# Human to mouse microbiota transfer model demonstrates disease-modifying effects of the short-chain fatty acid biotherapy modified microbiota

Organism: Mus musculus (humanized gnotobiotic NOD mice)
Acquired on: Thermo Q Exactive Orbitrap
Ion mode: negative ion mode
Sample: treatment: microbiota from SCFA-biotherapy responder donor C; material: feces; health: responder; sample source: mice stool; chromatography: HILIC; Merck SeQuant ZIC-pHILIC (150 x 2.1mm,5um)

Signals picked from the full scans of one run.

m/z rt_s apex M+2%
196.072 474 5.9e5 -
201.023 474 5.5e5 -
312.157 474 3.3e5 -
165.044 475 8.5e5 -
120.053 475 5.2e5 -
340.139 475 4.5e5 -
205.062 475 3.3e5 -
262.086 476 1.4e6 -
253.108 476 8.6e5 -
125.900 476 8.3e5 -
476.224 476 5.3e5 -
271.072 476 5.2e5 -
335.124 476 4.5e5 -
267.146 476 4.1e5 -
267.099 476 4.0e5 -
257.102 476 3.3e5 -
229.035 476 3.1e5 -
207.077 476 2.9e5 -
85.029 476 2.9e5 -
432.122 477 2.3e6 -
123.902 477 1.3e6 -
227.076 477 1.1e6 -
174.049 477 6.1e5 -
373.112 477 5.2e5 -
188.129 477 4.6e5 -
233.032 477 4.5e5 -
306.118 477 4.0e5 -
237.077 477 3.0e5 -
265.119 477 2.8e5 -
283.264 478 6.9e5 -
221.093 478 5.3e5 -
128.071 478 4.7e5 -
358.198 478 3.9e5 -
304.105 478 3.6e5 -
332.044 478 3.3e5 -
253.038 478 3.1e5 -
397.170 479 4.9e5 -
123.056 479 4.8e5 -
169.098 479 4.0e5 -
283.156 479 3.5e5 -
162.023 479 3.3e5 -
301.056 480 1.6e6 -
182.037 480 7.9e5 -
326.087 480 7.5e5 -
280.094 480 7.1e5 -
414.086 480 5.0e5 -
177.040 480 4.1e5 -
248.057 480 4.0e5 -
359.145 480 4.0e5 -
108.045 480 3.2e5 -
259.130 480 2.7e5 -
221.012 481 1.2e6 -
231.077 481 4.1e5 -
223.072 481 3.9e5 -
275.059 481 3.1e5 -
272.076 482 2.7e6 -
237.040 482 1.7e6 -
297.061 482 1.4e6 -
190.033 482 9.6e5 -
238.035 482 8.6e5 -
453.100 482 4.9e5 -
277.217 482 4.5e5 -
493.230 482 4.2e5 -
351.156 482 4.1e5 -
344.133 482 3.6e5 -
241.119 482 3.0e5 -
293.151 483 6.0e5 -
739.495 483 3.9e5 -
96.970 483 3.6e5 -
331.101 483 3.4e5 -
501.321 483 3.1e5 -
379.096 483 1.5e6 -
305.115 483 1.5e6 -
189.045 483 1.4e6 -
152.986 483 9.6e5 -
246.111 483 7.4e5 -
676.391 483 4.9e5 -
412.124 483 4.6e5 -
346.095 483 3.8e5 -
196.028 483 3.7e5 -
286.129 483 3.6e5 -
323.161 483 3.6e5 -
263.023 483 3.6e5 -
273.134 483 3.1e5 -
218.093 483 3.0e5 -
361.111 483 2.8e5 -
144.045 484 1.4e6 -
212.033 484 1.4e6 -
193.017 484 7.9e5 -
610.235 484 7.6e5 -
333.028 484 6.7e5 -
404.194 484 4.1e5 -
351.182 484 3.9e5 -
371.096 484 3.8e5 -
348.109 484 3.4e5 -
599.151 484 3.1e5 -
397.222 484 2.5e5 -
185.057 485 1.7e6 -
210.043 485 6.0e5 -
595.129 485 5.9e5 -
